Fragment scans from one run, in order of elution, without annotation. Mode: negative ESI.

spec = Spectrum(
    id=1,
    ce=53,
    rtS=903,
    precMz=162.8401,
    masses=[79.110, 135.078, 160.099, 162.841],
    heights=[50, 44, 45, 100]
)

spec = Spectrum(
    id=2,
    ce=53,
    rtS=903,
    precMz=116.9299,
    masses=[71.050, 85.120, 88.115, 99.927, 116.930],
    heights=[96, 41, 46, 100, 78]
)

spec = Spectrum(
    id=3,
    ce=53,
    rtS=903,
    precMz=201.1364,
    masses=[89.025, 99.870, 114.908, 115.912],
    heights=[100, 15, 17, 15]
)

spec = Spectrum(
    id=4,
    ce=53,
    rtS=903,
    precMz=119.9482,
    masses=[54.054, 54.776, 61.988, 88.418],
    heights=[18, 20, 100, 25]
)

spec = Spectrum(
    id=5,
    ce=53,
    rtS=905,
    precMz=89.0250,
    masses=[71.014, 87.009, 89.025],
    heights=[3, 2, 100]
)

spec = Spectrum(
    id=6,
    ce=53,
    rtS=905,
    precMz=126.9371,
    masses=[53.247, 61.455, 69.997, 82.947, 98.712, 123.180],
    heights=[24, 26, 26, 100, 26, 30]
)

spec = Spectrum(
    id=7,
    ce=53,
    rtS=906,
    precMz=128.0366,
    masses=[56.646, 62.390, 69.758, 74.449, 78.821, 107.913, 108.786, 128.037],
    heights=[38, 41, 37, 50, 42, 56, 42, 100]
)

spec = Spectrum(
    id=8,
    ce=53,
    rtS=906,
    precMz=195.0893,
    masses=[55.613, 75.009, 118.343, 121.498, 122.411, 123.271, 133.350],
    heights=[90, 92, 81, 100, 86, 86, 96]
)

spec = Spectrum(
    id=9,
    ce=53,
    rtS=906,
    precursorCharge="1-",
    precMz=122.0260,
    masses=[50.620, 61.988, 62.851, 122.027],
    heights=[65, 96, 68, 100]
)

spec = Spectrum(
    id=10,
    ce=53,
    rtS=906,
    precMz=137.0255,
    masses=[69.676, 80.436, 91.333, 93.036, 94.434],
    heights=[18, 19, 24, 100, 20]
)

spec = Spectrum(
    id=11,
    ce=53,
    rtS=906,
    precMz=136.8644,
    masses=[58.949, 61.697, 64.752, 65.619, 93.035, 135.242, 136.864],
    heights=[18, 16, 17, 20, 100, 20, 66]
)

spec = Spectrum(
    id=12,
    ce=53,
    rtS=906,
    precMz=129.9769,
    masses=[51.105, 61.988, 83.908, 86.255, 101.571],
    heights=[59, 100, 64, 60, 53]
)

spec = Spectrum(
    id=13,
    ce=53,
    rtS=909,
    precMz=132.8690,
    masses=[52.900, 60.932, 92.933, 124.866, 127.060, 132.869],
    heights=[16, 13, 17, 15, 16, 100]
)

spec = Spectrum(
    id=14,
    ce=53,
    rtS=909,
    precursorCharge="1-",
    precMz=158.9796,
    masses=[79.987, 97.018, 103.991, 131.986],
    heights=[30, 27, 100, 93]
)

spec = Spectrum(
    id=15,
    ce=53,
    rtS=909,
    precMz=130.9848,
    masses=[74.994, 85.067, 102.990],
    heights=[37, 62, 100]
)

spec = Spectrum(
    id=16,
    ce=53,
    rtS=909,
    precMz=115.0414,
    masses=[63.993, 71.009, 78.090, 78.098, 91.976, 103.039],
    heights=[56, 56, 65, 61, 100, 83]
)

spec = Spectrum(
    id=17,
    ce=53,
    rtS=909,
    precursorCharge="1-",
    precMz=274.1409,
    masses=[74.048, 87.998, 98.071, 274.142],
    heights=[68, 65, 76, 100]
)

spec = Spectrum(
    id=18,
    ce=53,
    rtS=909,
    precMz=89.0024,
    masses=[71.014, 87.009],
    heights=[100, 81]
)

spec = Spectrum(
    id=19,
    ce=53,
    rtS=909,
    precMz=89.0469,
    masses=[71.014, 87.010],
    heights=[100, 79]
)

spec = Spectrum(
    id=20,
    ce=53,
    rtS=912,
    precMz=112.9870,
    masses=[51.742, 61.808, 67.462, 68.996, 71.332, 72.112, 75.781, 76.250, 87.826, 91.054],
    heights=[13, 14, 12, 100, 16, 14, 15, 13, 15, 18]
)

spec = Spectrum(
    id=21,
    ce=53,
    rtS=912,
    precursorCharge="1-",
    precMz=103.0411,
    masses=[57.034, 59.014, 73.030, 74.994, 103.041],
    heights=[93, 100, 95, 28, 91]
)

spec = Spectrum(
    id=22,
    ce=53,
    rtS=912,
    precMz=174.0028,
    masses=[61.988],
    heights=[100]
)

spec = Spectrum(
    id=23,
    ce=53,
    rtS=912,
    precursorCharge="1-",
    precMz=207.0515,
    masses=[70.477, 86.520, 104.961, 110.035, 119.763],
    heights=[74, 88, 100, 83, 73]
)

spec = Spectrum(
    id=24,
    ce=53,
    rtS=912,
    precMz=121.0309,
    masses=[60.317, 62.369, 68.322, 72.882, 77.896, 84.201, 97.391, 103.630, 110.278, 121.031],
    heights=[16, 21, 20, 18, 16, 18, 20, 21, 21, 100]
)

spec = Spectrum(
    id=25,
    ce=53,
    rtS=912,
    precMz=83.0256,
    masses=[54.886, 68.872, 83.026],
    heights=[37, 39, 100]
)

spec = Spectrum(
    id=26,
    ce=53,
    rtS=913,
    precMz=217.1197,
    masses=[72.996, 108.067, 120.152, 123.994, 133.892, 150.937],
    heights=[67, 100, 75, 71, 80, 73]
)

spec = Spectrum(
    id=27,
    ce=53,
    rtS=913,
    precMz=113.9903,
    masses=[53.208, 54.545, 63.143, 66.990, 73.915],
    heights=[74, 70, 87, 94, 100]
)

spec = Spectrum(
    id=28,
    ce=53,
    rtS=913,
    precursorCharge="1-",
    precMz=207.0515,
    masses=[64.026, 64.760, 72.961, 102.155, 147.500, 176.661],
    heights=[84, 80, 81, 73, 78, 100]
)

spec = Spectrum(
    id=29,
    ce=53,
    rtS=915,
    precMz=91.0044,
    masses=[54.676, 69.175, 70.571, 74.815],
    heights=[95, 100, 99, 97]
)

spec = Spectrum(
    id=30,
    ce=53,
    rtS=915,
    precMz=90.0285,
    masses=[57.953, 60.326, 88.394, 90.028],
    heights=[4, 3, 5, 100]
)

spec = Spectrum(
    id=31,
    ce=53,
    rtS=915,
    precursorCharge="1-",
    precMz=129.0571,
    masses=[73.374, 84.944, 89.145, 98.204, 103.105],
    heights=[45, 100, 52, 65, 49]
)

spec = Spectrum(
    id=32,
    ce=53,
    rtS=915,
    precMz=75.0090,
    masses=[61.509, 64.223, 71.213, 75.009],
    heights=[12, 13, 11, 100]
)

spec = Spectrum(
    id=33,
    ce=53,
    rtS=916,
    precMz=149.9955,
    masses=[57.811, 73.362, 131.620, 137.593],
    heights=[83, 74, 79, 100]
)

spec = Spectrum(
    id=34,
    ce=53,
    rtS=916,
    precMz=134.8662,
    masses=[75.009, 75.968, 114.039, 134.866],
    heights=[37, 16, 26, 100]
)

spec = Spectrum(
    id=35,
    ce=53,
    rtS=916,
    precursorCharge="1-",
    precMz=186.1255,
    masses=[64.891, 103.922, 145.099, 186.125],
    heights=[9, 9, 12, 100]
)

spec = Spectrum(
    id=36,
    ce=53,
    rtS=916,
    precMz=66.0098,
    masses=[66.010],
    heights=[100]
)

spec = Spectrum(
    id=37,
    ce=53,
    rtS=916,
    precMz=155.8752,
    masses=[50.132, 50.739, 57.976, 65.494, 68.633, 71.769, 93.766, 102.400, 118.862],
    heights=[43, 43, 100, 48, 44, 48, 46, 48, 48]
)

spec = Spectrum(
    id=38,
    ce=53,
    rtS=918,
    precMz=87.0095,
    masses=[53.494, 59.610, 70.951, 71.940, 87.009],
    heights=[18, 19, 20, 21, 100]
)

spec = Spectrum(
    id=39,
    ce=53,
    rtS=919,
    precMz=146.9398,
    masses=[51.783, 59.320, 61.988, 64.638, 73.189, 77.266, 85.475, 89.025, 91.705, 104.274],
    heights=[5, 5, 100, 6, 6, 5, 5, 15, 5, 6]
)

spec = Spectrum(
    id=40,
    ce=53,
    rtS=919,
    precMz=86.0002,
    masses=[70.105, 80.344, 83.118, 86.000],
    heights=[35, 33, 34, 100]
)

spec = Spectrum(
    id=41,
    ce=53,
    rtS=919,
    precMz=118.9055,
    masses=[56.476, 87.726, 91.455, 99.131],
    heights=[76, 97, 100, 88]
)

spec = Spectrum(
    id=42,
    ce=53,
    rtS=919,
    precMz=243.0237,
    masses=[51.047, 64.953, 77.011, 132.020, 145.106, 203.048],
    heights=[82, 79, 84, 88, 100, 86]
)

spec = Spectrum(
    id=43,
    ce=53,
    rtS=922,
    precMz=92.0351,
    masses=[53.072, 54.457, 54.460, 72.111, 79.508, 80.299, 92.035],
    heights=[9, 10, 9, 10, 10, 10, 100]
)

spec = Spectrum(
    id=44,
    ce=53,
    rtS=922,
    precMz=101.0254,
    masses=[59.014, 88.937, 91.976, 96.017, 101.026],
    heights=[100, 51, 59, 42, 55]
)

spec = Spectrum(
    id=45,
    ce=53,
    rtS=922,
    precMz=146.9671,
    masses=[61.988, 72.993, 75.033, 89.025],
    heights=[100, 5, 4, 8]
)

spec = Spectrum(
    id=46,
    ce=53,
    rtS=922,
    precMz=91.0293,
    masses=[57.219, 58.061, 64.424, 65.540, 83.675, 91.029],
    heights=[19, 18, 21, 19, 21, 100]
)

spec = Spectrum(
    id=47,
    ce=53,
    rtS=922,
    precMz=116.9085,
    masses=[71.050, 73.030, 77.080, 81.887, 91.975, 99.927],
    heights=[45, 64, 33, 31, 59, 100]
)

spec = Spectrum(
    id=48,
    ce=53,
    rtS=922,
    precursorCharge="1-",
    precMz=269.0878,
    masses=[54.070, 58.925, 81.999, 89.025, 198.996],
    heights=[40, 46, 52, 100, 51]
)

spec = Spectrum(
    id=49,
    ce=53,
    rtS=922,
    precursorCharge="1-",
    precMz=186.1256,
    masses=[53.620, 61.601, 75.753, 117.741, 131.084, 156.942],
    heights=[24, 21, 27, 28, 100, 28]
)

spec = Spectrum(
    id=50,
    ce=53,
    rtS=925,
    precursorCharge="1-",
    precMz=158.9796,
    masses=[50.528, 55.986, 70.551, 102.990, 130.985, 148.715],
    heights=[5, 5, 6, 100, 82, 5]
)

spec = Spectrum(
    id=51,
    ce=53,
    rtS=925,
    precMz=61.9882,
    masses=[61.988],
    heights=[100]
)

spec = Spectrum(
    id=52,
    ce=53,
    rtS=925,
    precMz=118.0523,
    masses=[50.368, 51.565, 72.009, 72.105, 72.866, 74.025, 84.332, 106.735],
    heights=[45, 46, 66, 52, 50, 100, 50, 59]
)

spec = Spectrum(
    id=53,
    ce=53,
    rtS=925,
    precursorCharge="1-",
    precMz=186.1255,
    masses=[63.185, 77.383, 104.219, 131.084, 149.222, 160.706],
    heights=[18, 22, 21, 100, 20, 18]
)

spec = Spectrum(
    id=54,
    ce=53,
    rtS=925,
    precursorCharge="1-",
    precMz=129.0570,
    masses=[50.040, 57.087, 74.994, 102.990],
    heights=[50, 54, 82, 100]
)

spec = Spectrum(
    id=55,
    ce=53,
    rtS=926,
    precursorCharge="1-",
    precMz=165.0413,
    masses=[54.997, 89.464, 95.154],
    heights=[82, 71, 100]
)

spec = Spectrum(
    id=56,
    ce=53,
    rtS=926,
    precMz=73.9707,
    masses=[56.724, 58.225, 58.753, 62.706],
    heights=[100, 87, 85, 76]
)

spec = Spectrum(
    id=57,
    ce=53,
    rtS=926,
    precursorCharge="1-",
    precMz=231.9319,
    masses=[54.405, 57.160, 58.777, 65.160, 78.136, 83.691, 87.723, 127.289, 164.529],
    heights=[74, 76, 75, 75, 79, 83, 100, 89, 97]
)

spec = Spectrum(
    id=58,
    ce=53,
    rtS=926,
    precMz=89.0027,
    masses=[71.014, 87.009],
    heights=[100, 56]
)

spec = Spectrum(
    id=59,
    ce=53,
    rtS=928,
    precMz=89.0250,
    masses=[65.055, 71.014, 87.009, 89.025],
    heights=[1, 4, 3, 100]
)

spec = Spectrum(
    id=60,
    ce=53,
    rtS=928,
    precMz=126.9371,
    masses=[53.064, 53.818, 82.102, 82.947, 84.844, 95.629],
    heights=[35, 36, 44, 100, 56, 47]
)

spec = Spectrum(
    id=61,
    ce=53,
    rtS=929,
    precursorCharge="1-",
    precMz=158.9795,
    masses=[59.014, 73.030, 104.987, 116.892, 132.982],
    heights=[65, 87, 64, 33, 100]
)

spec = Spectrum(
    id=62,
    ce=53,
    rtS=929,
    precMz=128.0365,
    masses=[78.952, 91.976, 128.037],
    heights=[43, 65, 100]
)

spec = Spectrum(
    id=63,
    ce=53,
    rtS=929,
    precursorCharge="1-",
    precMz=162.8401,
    masses=[67.471, 78.667, 99.097, 100.297, 162.841],
    heights=[38, 41, 44, 44, 100]
)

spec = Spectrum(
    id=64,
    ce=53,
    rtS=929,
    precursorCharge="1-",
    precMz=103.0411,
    masses=[51.732, 56.053, 56.706, 87.352, 91.978],
    heights=[66, 77, 69, 79, 100]
)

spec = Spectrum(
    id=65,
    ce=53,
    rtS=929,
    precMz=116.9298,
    masses=[73.030, 86.100, 99.927, 116.930],
    heights=[36, 30, 78, 100]
)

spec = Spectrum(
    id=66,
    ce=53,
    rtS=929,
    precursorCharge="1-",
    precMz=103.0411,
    masses=[51.237, 53.003, 60.014, 61.373, 61.625],
    heights=[81, 84, 100, 98, 100]
)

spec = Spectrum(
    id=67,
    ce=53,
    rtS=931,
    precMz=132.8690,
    masses=[59.227, 68.451, 74.964, 87.772, 89.649, 93.404, 102.383, 117.317, 132.869],
    heights=[20, 19, 21, 19, 19, 21, 22, 26, 100]
)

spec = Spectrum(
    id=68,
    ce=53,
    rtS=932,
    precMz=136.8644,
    masses=[56.974, 58.337, 90.768, 93.035, 106.484, 136.864],
    heights=[20, 22, 31, 100, 25, 63]
)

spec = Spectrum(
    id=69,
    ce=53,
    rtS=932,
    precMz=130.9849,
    masses=[74.994, 85.067, 91.973, 102.990, 109.016, 110.019, 127.856],
    heights=[92, 100, 50, 89, 37, 39, 39]
)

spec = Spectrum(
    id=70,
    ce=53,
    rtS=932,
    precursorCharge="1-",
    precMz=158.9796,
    masses=[54.070, 62.242, 103.991, 131.986],
    heights=[36, 37, 100, 88]
)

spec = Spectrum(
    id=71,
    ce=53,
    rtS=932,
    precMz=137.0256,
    masses=[68.376, 81.504, 82.721, 93.035, 103.375, 104.518, 123.083],
    heights=[15, 15, 14, 100, 16, 14, 14]
)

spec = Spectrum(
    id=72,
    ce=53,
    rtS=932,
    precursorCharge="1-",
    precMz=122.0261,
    masses=[61.988, 69.991, 94.031, 101.893, 112.938, 122.026],
    heights=[79, 42, 56, 63, 51, 100]
)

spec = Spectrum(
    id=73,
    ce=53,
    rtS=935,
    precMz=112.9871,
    masses=[54.244, 64.642, 68.996, 71.725, 85.030],
    heights=[13, 14, 100, 14, 22]
)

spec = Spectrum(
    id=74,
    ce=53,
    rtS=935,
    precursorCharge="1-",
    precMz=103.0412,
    masses=[56.956, 57.034, 59.014, 73.030, 73.075, 103.041],
    heights=[27, 39, 81, 69, 25, 100]
)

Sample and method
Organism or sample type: Rattus norvegicus
MS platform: Thermo Q Exactive Orbitrap
Health: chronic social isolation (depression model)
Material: serum
Time: 3 weeks treatment
Dose: 15 mg/kg/day
Treatment: fluoxetine
This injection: group: Chronic social isolation
Dataset: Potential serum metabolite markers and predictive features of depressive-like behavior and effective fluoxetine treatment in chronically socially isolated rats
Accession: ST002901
